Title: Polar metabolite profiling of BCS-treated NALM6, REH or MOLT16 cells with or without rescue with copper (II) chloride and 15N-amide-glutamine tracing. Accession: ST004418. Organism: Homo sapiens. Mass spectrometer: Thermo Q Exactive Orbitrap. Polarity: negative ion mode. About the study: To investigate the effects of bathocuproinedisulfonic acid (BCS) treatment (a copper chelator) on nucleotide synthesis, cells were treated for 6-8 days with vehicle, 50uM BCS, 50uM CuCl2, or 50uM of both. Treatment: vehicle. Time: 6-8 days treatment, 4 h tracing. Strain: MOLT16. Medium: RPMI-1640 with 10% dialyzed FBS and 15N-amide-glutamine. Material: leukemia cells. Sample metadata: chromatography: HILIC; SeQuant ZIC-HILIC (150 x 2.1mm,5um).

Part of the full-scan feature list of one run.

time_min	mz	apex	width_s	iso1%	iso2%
4.47	394.759	4.9e6	10	-	-
4.50	352.971	1.8e7	107	19	-
4.50	301.012	7.3e6	110	-	-
4.50	164.019	4.0e6	58	-	-
4.52	277.996	3.7e6	14	-	-
4.52	122.993	7.4e7	88	-	-
4.52	106.997	6.0e6	17	-	-
4.52	212.019	3.6e6	46	-	-
4.55	168.985	1.3e7	127	-	-
4.55	215.995	9.0e6	105	-	-
4.55	201.022	5.3e6	98	-	-
4.55	258.025	2.9e6	3	-	-
4.55	215.988	2.6e6	20	-	-
4.55	228.009	2.6e6	10	-	-
4.57	230.991	4.3e7	112	-	-
4.57	258.020	2.6e6	7	-	-
4.59	152.990	2.3e8	129	-	-
4.59	139.991	3.4e7	51	-	-
4.59	258.095	9.9e6	5	-	-
4.59	197.978	5.0e6	26	-	-
4.59	87.997	4.3e6	12	-	-
4.59	206.991	3.1e6	13	-	-
4.59	261.991	2.5e6	4	-	-
4.62	350.976	1.8e8	118	-	-
4.62	193.009	1.4e7	158	-	-
4.62	94.996	5.7e6	62	-	-
4.62	247.978	2.6e6	11	-	-
4.64	196.980	3.5e7	117	-	-
4.64	394.760	5.2e6	5	-	-
4.64	134.009	4.8e6	105	-	-
4.64	175.487	4.1e6	20	-	-
4.64	258.008	3.3e6	12	-	-
4.64	200.014	2.7e6	40	-	-
4.67	110.993	7.7e7	35	-	-
4.67	153.994	1.4e7	14	18	-
4.67	106.997	5.9e6	6	-	-
4.69	205.988	2.8e7	118	-	-
4.69	174.985	2.1e7	107	-	-
4.69	124.996	1.5e7	137	-	-
4.69	203.996	1.1e7	114	-	-
4.69	153.990	3.1e6	6	-	-
4.69	139.031	2.4e6	19	-	-
4.71	395.171	6.1e6	16	20	-
4.71	243.986	3.1e6	27	-	-
4.71	233.978	2.8e6	12	-	-
4.74	151.982	9.6e6	58	-	-
4.74	228.979	9.4e6	108	-	-
4.74	394.754	6.5e6	7	-	-
4.74	232.987	4.9e6	4	-	-
4.74	246.986	3.0e6	8	-	-
4.74	258.028	2.7e6	6	-	-
4.76	177.980	6.3e6	95	-	-
4.76	106.997	5.8e6	7	-	-
4.76	234.970	3.8e6	73	-	-
4.79	202.988	4.6e6	84	-	-
4.79	174.003	4.6e6	51	-	-
4.81	394.987	1.2e7	27	-	-
4.81	123.988	4.7e6	98	-	-
4.81	394.762	4.5e6	3	-	-
4.81	257.952	3.1e6	5	-	-
4.81	140.992	2.6e6	25	-	-
4.83	258.985	4.9e8	118	-	-
4.83	275.980	6.9e7	118	-	-
4.83	258.094	1.1e7	4	-	-
4.83	257.875	8.7e6	4	-	-
4.83	395.177	5.6e6	3	-	-
4.83	87.997	4.6e6	6	-	-
4.83	138.982	3.5e6	6	-	-
4.86	230.982	1.2e7	110	-	-
4.86	207.983	3.6e6	65	-	-
4.86	235.978	3.4e6	105	-	-
4.86	228.952	3.4e6	10	-	-
4.88	260.988	3.5e7	117	-	-
4.88	162.003	7.9e6	111	-	-
4.88	394.754	6.3e6	6	-	-
4.88	262.983	3.0e6	19	-	-
4.91	139.991	3.4e7	22	-	-
4.91	257.964	9.4e6	104	-	-
4.91	795.937	3.4e6	19	-	-
4.91	176.985	3.3e6	17	-	-
4.91	394.924	3.3e6	26	-	-
4.93	307.004	3.7e6	53	-	-
4.93	184.024	3.4e6	51	-	-
4.93	257.939	2.7e6	13	-	-
4.95	303.975	5.9e7	118	16	-
4.95	257.971	2.1e7	109	-	-
4.95	140.983	2.5e7	30	-	-
4.95	87.885	1.8e7	49	-	-
4.95	244.974	1.1e7	104	-	-
4.95	257.956	3.5e6	6	-	-
4.98	273.977	7.5e7	117	-	-
4.98	199.011	2.4e7	113	-	-
4.98	170.996	1.2e7	116	-	-
4.98	394.760	6.6e6	8	20	-
4.98	138.993	4.2e6	6	-	-
4.98	124.988	4.1e6	94	-	-
4.98	306.967	3.7e6	4	-	-
5.00	275.973	7.6e6	104	-	-
5.00	87.997	5.8e6	9	-	-
5.00	197.482	4.8e6	7	-	-
5.00	139.987	4.8e6	92	-	-
5.03	153.994	1.4e7	10	-	-
5.03	257.872	1.2e7	26	16	-
5.03	185.970	5.6e6	118	-	-
5.03	173.008	3.2e6	23	-	-
5.03	139.025	2.4e6	9	-	-
5.05	214.996	4.1e6	94	-	-
5.05	206.991	3.9e6	68	-	-
5.08	231.983	2.9e7	113	-	-
5.08	227.006	2.4e7	113	-	-
5.08	214.988	5.5e6	90	-	-
5.08	229.016	4.1e6	3	-	-
5.08	88.108	2.5e6	7	-	-
5.08	154.995	2.4e6	33	-	-
5.09	261.981	2.9e7	117	-	-
5.09	257.968	2.5e7	115	-	-
5.09	258.092	1.2e7	14	-	-
5.10	155.994	1.5e7	110	-	-
5.10	260.969	3.9e6	12	-	-
5.10	152.987	2.7e6	7	-	-
5.12	395.015	2.9e6	23	-	-
5.15	229.987	3.2e8	118	-	-
5.15	351.979	2.8e7	114	-	-
5.15	216.980	1.2e7	118	-	-
5.15	395.175	6.9e6	13	-	-
5.15	241.975	3.3e6	7	-	-
5.17	169.993	1.6e8	120	-	-
5.17	110.993	7.0e7	10	-	-
5.17	232.974	3.7e7	114	-	-
5.17	212.985	8.3e6	108	-	-
5.17	215.988	2.8e6	12	-	-
5.20	257.871	1.2e7	9	-	-
5.20	199.984	1.0e7	120	-	-
5.20	171.016	7.5e6	121	-	-
5.20	306.967	5.0e6	7	-	-
5.20	108.005	2.6e6	25	-	-
5.22	155.002	2.3e7	114	-	-
5.22	258.095	7.2e6	3	-	-
5.22	277.991	5.1e6	17	-	-
5.22	207.983	2.9e6	7	-	-
5.22	88.107	2.4e6	43	-	-
5.24	106.997	7.1e6	10	-	-
5.24	307.004	4.2e6	22	-	-
5.24	154.997	3.5e6	17	-	-
5.24	153.990	3.3e6	19	-	-
5.24	121.001	2.6e6	6	-	-
5.24	141.987	2.6e6	10	-	-
5.27	175.011	7.9e6	114	-	-
5.27	226.010	6.9e6	74	-	-
5.27	261.997	6.0e6	46	-	-
5.27	398.968	5.6e6	32	-	-
5.27	352.982	3.6e6	7	-	-
5.29	257.982	3.5e9	118	-	-
5.29	138.988	5.2e8	121	-	-
5.29	259.985	3.7e8	120	-	-
5.29	110.993	6.8e7	9	-	-
5.29	213.993	2.7e7	113	-	-
5.29	204.980	1.1e7	108	-	-
5.29	256.974	7.5e6	85	-	-
5.29	305.971	6.6e6	108	-	-
5.29	152.986	3.1e6	12	-	-
5.29	88.107	3.1e6	16	-	-
5.32	198.991	1.5e7	114	-	-
5.32	394.755	7.8e6	5	-	-
5.32	164.019	3.9e6	33	-	-
5.32	140.992	3.4e6	6	-	-
5.34	257.993	2.2e7	97	-	-
5.34	394.987	1.6e7	25	-	-
5.34	124.000	1.0e7	129	-	-
5.34	198.003	5.2e6	59	-	-
5.34	188.985	3.4e6	69	-	-
5.36	258.979	9.2e6	35	-	-
5.36	201.993	1.0e7	113	-	-
5.36	151.982	1.0e7	61	-	-
5.36	308.991	8.9e6	100	-	-
5.36	228.997	3.8e6	5	-	-
5.39	154.986	1.1e7	30	-	-
5.39	121.001	3.5e6	20	-	-
5.39	812.921	3.4e6	6	-	-
5.41	231.990	3.4e7	116	-	-
5.41	394.931	7.2e6	84	-	-
5.41	189.993	5.8e6	111	-	-
5.41	212.019	3.4e6	64	-	-
5.43	307.990	8.5e7	110	-	-
5.43	309.985	8.1e6	91	-	-
5.44	259.978	3.0e8	118	-	-
5.44	257.996	2.6e7	117	-	-
5.44	245.982	1.9e7	114	-	-
5.44	257.873	1.2e7	17	-	-
5.44	226.009	6.0e6	22	-	-
5.44	225.998	4.4e6	31	-	-
5.44	307.004	4.2e6	30	-	-
5.46	394.993	1.9e7	97	-	-
5.46	153.994	1.3e7	17	-	-
5.46	258.095	8.9e6	5	-	-
5.46	395.179	6.6e6	3	-	-
5.46	234.986	3.3e6	8	-	-
5.48	306.986	6.7e8	111	-	-
5.48	110.993	7.1e7	10	-	-
5.48	276.988	4.2e7	100	-	-
5.48	260.993	3.8e7	99	-	-
5.48	87.885	2.7e7	27	-	-
5.48	87.884	9.4e6	45	-	-
5.48	88.106	3.5e6	17	-	-
5.48	198.015	2.8e6	16	-	-
5.48	321.985	2.6e6	20	-	-
5.50	394.939	1.9e7	99	-	-
5.51	790.939	5.9e8	74	35	24
5.51	396.960	2.4e8	105	17	-
5.51	200.019	3.0e7	117	-	-
5.51	87.997	8.8e6	38	-	-
5.51	395.167	6.1e6	6	-	-
5.51	153.990	3.9e6	25	-	-
5.53	197.988	1.8e8	134	-	-
5.53	138.021	3.8e7	119	-	-
5.53	139.991	3.6e7	26	-	-
5.53	261.975	5.5e6	5	-	-
5.53	262.983	3.5e6	4	-	-
5.53	176.985	2.8e6	17	-	-
5.55	261.214	4.2e6	118	-	-
5.56	153.998	3.2e8	118	-	-
5.56	277.976	7.2e6	110	-	-
5.56	106.997	6.6e6	17	-	-
5.56	395.179	5.7e6	7	-	-
5.56	232.987	4.4e6	14	-	-
5.56	154.996	3.0e6	13	-	-
5.56	215.988	2.8e6	6	-	-
5.58	274.981	1.1e7	107	-	-
5.58	200.014	2.8e6	19	-	-
5.61	394.966	3.0e9	106	16	-
5.61	308.982	6.2e7	111	-	-
5.61	258.000	1.0e7	115	-	-
5.61	394.759	8.5e6	13	-	-
5.61	98.743	6.0e6	105	-	-
5.61	278.984	5.3e6	44	-	-
5.61	795.938	4.5e6	36	-	-
5.61	257.956	3.4e6	32	-	-
5.61	88.107	3.1e6	17	-	-
5.63	260.981	4.5e7	114	-	-
5.63	139.991	3.3e7	20	-	-
5.63	233.982	2.6e7	117	-	-
5.63	140.983	2.5e7	48	-	-
5.63	217.987	1.6e7	117	-	-
5.63	172.024	1.3e7	114	-	-
5.63	171.989	8.6e6	111	-	-
5.63	154.964	6.8e6	9	-	-
5.63	398.956	6.3e6	56	-	-
5.63	201.003	5.6e6	113	-	-
5.63	232.994	4.4e6	33	-	-
5.63	184.024	3.6e6	26	-	-
5.63	246.986	2.7e6	16	-	-
5.63	139.025	2.7e6	12	-	-
5.65	791.014	2.9e6	9	-	-
5.68	242.983	2.3e7	116	-	-
5.68	153.994	1.2e7	9	-	-
5.68	94.996	4.1e6	13	-	-
5.68	261.974	3.3e6	13	-	-
5.70	257.874	1.1e7	5	-	-
5.70	394.759	8.0e6	3	16	-
5.70	395.181	4.6e6	4	-	-
5.70	258.012	3.0e6	6	-	-
5.73	154.986	1.2e7	12	-	-
5.75	110.993	6.4e7	12	-	-
5.75	153.994	1.2e7	9	-	-
5.75	262.989	4.5e6	40	-	-
5.75	138.993	3.8e6	9	-	-
5.75	154.998	3.1e6	10	-	-
5.75	168.047	3.1e6	23	-	-
5.75	214.996	2.9e6	13	-	-
5.75	228.009	2.4e6	12	-	-
5.77	258.093	1.1e7	7	16	-
5.77	395.174	6.4e6	5	-	-
5.77	112.989	4.5e6	46	-	-
5.77	175.487	3.1e6	10	-	-
5.77	257.936	2.4e6	19	-	-
5.80	257.870	8.1e6	4	-	-
5.80	258.008	2.8e6	7	-	-
5.82	228.014	2.0e7	138	15	4
5.85	413.085	5.2e6	7	-	-
5.85	258.096	3.9e6	3	-	-
5.85	148.995	2.6e6	36	-	-
5.87	272.003	4.2e6	54	-	-
5.89	138.003	1.1e7	29	-	-
5.89	130.089	5.8e6	14	-	-
5.89	257.869	3.7e6	3	-	-
5.89	94.981	3.6e6	28	-	-
5.89	394.750	2.6e6	3	-	-
5.92	121.001	3.4e6	29	-	-
5.92	178.993	2.7e6	23	-	-
5.92	137.106	2.4e6	14	-	-
5.92	89.025	2.4e6	46	-	-
5.94	394.764	2.5e6	7	-	-
5.96	380.986	2.8e6	34	-	-
5.97	181.993	1.5e7	32	-	-
5.97	258.095	3.6e6	4	-	-
5.97	335.017	3.0e6	125	-	-
5.99	257.872	5.0e6	13	18	-
5.99	167.006	3.7e6	23	-	-
6.02	258.091	4.5e6	3	14	-
6.02	395.173	3.9e6	10	-	-
6.02	594.979	3.2e6	45	-	-
6.04	257.875	3.1e6	12	-	-
6.09	153.994	4.7e6	9	-	-
6.09	258.095	3.4e6	6	-	-
6.09	395.179	3.0e6	24	-	-
6.11	394.758	3.2e6	6	-	-
6.14	258.092	3.4e6	9	-	-
6.14	395.174	3.0e6	13	-	-
6.16	409.044	2.5e6	4	-	-
6.18	153.994	3.7e6	28	-	-
6.21	394.752	2.8e6	6	-	-
6.21	258.088	2.4e6	5	-	-
6.21	395.167	2.4e6	10	-	-
6.23	112.990	4.0e6	12	-	-
6.23	102.020	2.4e6	23	-	-
6.26	129.021	2.1e7	28	7	-
6.26	233.031	5.1e6	26	-	-
6.26	147.031	3.3e6	39	-	-
6.26	85.030	3.1e6	26	-	-
6.28	111.010	7.0e6	25	-	-
6.28	99.009	6.3e6	26	-	-
6.28	391.034	6.2e6	26	-	-
6.28	154.986	2.5e6	6	-	-
6.31	190.037	5.2e6	23	-	-
6.31	145.016	2.7e6	20	-	-
6.33	143.000	6.4e6	26	-	-
6.35	586.993	4.0e6	64	35	-
6.37	394.759	3.0e6	28	-	-
6.37	269.040	3.0e6	80	17	-
6.40	110.993	1.3e7	10	-	-
6.47	139.991	5.8e6	13	-	-
6.50	395.173	3.1e6	4	14	-
6.57	395.176	2.6e6	15	-	-
6.86	812.921	3.1e6	77	-	-
6.98	758.967	1.0e7	45	35	-
7.05	362.994	2.3e7	40	15	-
7.06	275.014	2.1e7	46	14	4
7.08	245.016	2.6e6	37	-	-
7.18	355.053	2.6e6	7	18	3
7.20	365.036	3.1e6	13	15	3
7.20	163.026	2.5e6	16	6	-
7.25	111.010	3.6e6	20	7	-
7.25	114.058	2.6e6	19	-	-
7.25	128.037	2.5e6	15	-	-
7.30	364.991	7.5e7	11	16	9
7.30	173.010	3.0e7	16	7	2
7.30	119.037	3.5e6	12	5	-
7.30	165.068	3.2e6	13	11	-
7.32	249.062	4.7e6	12	9	-
7.33	172.027	9.5e6	12	6	-
7.33	101.025	6.4e6	15	4	-
7.33	153.069	2.7e6	15	10	-
7.33	321.002	2.7e6	11	-	-
7.35	75.009	1.3e7	12	2	-
7.35	89.025	2.8e6	13	-	-
7.35	124.000	2.5e6	13	-	-
7.37	274.001	9.2e6	10	14	-
7.37	304.068	2.4e6	10	-	-
7.37	230.011	2.8e6	10	15	12
7.37	431.095	2.5e6	12	16	-
7.40	115.005	2.0e7	10	5	-
7.42	99.009	2.9e6	9	-	-
7.42	94.981	2.4e6	6	-	-
7.44	391.034	2.6e7	11	14	-
7.44	383.048	1.7e7	9	14	3
7.44	390.038	6.7e6	11	-	-
7.45	191.021	6.1e7	15	7	1
7.45	129.021	3.6e7	15	5	1
7.45	85.030	2.4e6	13	-	-
7.50	333.020	3.1e6	13	15	-
7.52	261.062	3.4e7	29	12	2
7.52	105.020	2.3e7	6	-	-
7.52	190.095	3.9e6	13	-	-
7.54	461.076	3.4e6	25	18	-
7.54	171.031	7.8e6	32	7	-
7.54	180.068	2.7e6	13	9	-
7.62	105.020	4.5e7	13	3	1
7.62	219.033	1.7e7	10	-	-
7.62	94.981	4.8e6	7	-	-
7.62	218.036	4.0e6	10	3	-
7.64	375.075	3.8e6	13	17	3
7.67	305.033	9.3e6	19	10	2
7.71	586.994	2.6e6	10	-	-
7.74	790.939	3.0e6	6	34	-
7.76	94.981	5.4e6	9	-	-
7.79	206.032	3.9e6	37	-	-
7.81	323.063	3.3e6	24	-	-
7.81	257.031	2.6e6	13	11	-
7.93	390.050	2.6e6	18	-	-
7.93	135.032	2.9e6	10	-	-
7.96	147.032	5.7e6	53	7	-
7.96	191.040	2.4e6	31	18	-
8.01	130.016	3.6e7	28	5	-
8.03	88.004	6.5e6	12	2	-
8.03	378.049	2.6e6	12	-	-
8.05	257.982	1.8e7	3	14	16
8.05	362.055	3.1e6	10	13	-
8.06	363.039	1.1e7	12	12	2
8.06	277.038	2.8e6	13	-	-
8.08	381.049	4.1e6	12	12	-
